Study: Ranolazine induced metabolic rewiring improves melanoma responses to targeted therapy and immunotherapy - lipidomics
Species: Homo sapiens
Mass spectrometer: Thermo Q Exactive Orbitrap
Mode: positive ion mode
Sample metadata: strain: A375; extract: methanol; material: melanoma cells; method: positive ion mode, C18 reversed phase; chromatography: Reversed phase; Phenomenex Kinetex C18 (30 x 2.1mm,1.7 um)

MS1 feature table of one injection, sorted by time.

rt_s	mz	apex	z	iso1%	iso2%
235	191.143	4.5e4	-	-	-
235	143.071	4.0e4	-	-	-
235	337.165	3.3e4	-	-	-
235	198.113	3.2e4	-	-	-
235	203.092	3.2e4	-	-	-
236	502.375	3.2e4	-	-	-
237	430.244	4.4e4	-	-	-
237	372.202	3.7e4	-	-	-
237	546.330	3.3e4	-	-	-
239	526.318	6.0e4	-	-	-
239	216.123	3.9e4	-	-	-
239	125.096	3.8e4	-	-	-
239	228.124	3.5e4	-	-	-
239	458.348	3.3e4	-	-	-
239	314.160	3.3e4	-	-	-
239	338.217	3.1e4	-	-	-
240	227.207	8.1e4	-	-	-
240	252.228	4.8e4	-	-	-
240	488.286	4.8e4	-	-	-
240	236.165	3.3e4	-	-	-
241	576.375	3.7e4	-	-	-
241	241.222	3.5e4	-	-	-
241	218.139	3.2e4	-	-	-
245	386.254	4.4e4	-	-	-
245	303.181	3.1e4	-	-	-
247	502.302	3.9e4	-	-	-
247	288.145	3.4e4	-	-	-
248	478.266	4.2e4	-	-	-
248	444.259	3.3e4	-	-	-
248	326.197	2.9e4	-	-	-
249	436.234	4.4e4	-	-	-
249	354.212	4.2e4	-	-	-
251	394.244	5.0e4	-	-	-
251	157.123	3.1e4	-	-	-
252	516.317	3.7e4	-	-	-
256	466.260	1.3e5	1	44	-
256	237.112	4.6e4	-	-	-
256	275.149	3.5e4	-	-	-
256	145.101	3.2e4	-	-	-
256	558.365	3.1e4	-	-	-
256	781.573	3.0e4	-	-	-
256	514.339	2.9e4	-	-	-
257	186.113	6.9e4	-	-	-
257	173.096	3.8e4	-	-	-
257	418.223	3.4e4	-	-	-
257	530.334	3.1e4	-	-	-
257	325.238	3.1e4	-	-	-
258	369.352	3.2e5	-	-	-
258	316.176	5.8e4	-	-	-
258	428.301	4.1e4	-	-	-
258	125.060	4.0e4	-	-	-
258	455.264	3.9e4	-	-	-
258	273.170	3.6e4	-	-	-
258	520.276	3.6e4	-	-	-
258	562.396	3.5e4	-	-	-
258	274.274	3.5e4	-	-	-
258	285.206	3.4e4	-	-	-
258	167.155	3.4e4	-	-	-
258	239.201	3.3e4	-	-	-
258	385.186	3.3e4	-	-	-
258	297.207	3.0e4	-	-	-
260	735.574	5.2e4	-	-	-
260	759.573	5.0e4	-	-	-
260	434.276	4.8e4	-	-	-
260	808.586	4.5e4	-	-	-
260	306.191	4.2e4	-	-	-
260	500.322	3.6e4	-	-	-
260	169.134	3.5e4	-	-	-
261	387.181	3.0e4	-	-	-
262	534.328	3.8e4	-	-	-
262	486.306	3.5e4	-	-	-
262	548.307	3.3e4	-	-	-
264	306.155	7.1e4	-	-	-
266	437.273	7.4e4	-	-	-
266	721.508	5.2e4	-	-	-
266	189.128	4.4e4	-	-	-
266	330.191	4.3e4	-	-	-
266	460.254	4.0e4	-	-	-
266	781.572	3.9e4	-	-	-
266	372.201	3.5e4	-	-	-
266	271.227	3.4e4	-	-	-
266	291.196	3.2e4	-	-	-
267	478.317	1.9e5	-	-	-
267	380.228	6.5e4	-	-	-
267	436.255	5.9e4	-	-	-
267	311.149	4.8e4	-	-	-
267	284.150	4.6e4	-	-	-
267	399.201	4.2e4	-	-	-
267	313.201	3.7e4	-	-	-
267	293.211	3.6e4	-	-	-
267	548.380	3.5e4	-	-	-
267	418.208	3.3e4	-	-	-
269	381.337	3.5e4	-	-	-
269	546.330	3.3e4	-	-	-
269	400.232	3.3e4	-	-	-
271	177.091	6.5e4	-	-	-
271	282.170	3.0e4	-	-	-
273	245.139	5.6e4	-	-	-
273	203.143	3.9e4	-	-	-
273	502.302	3.7e4	-	-	-
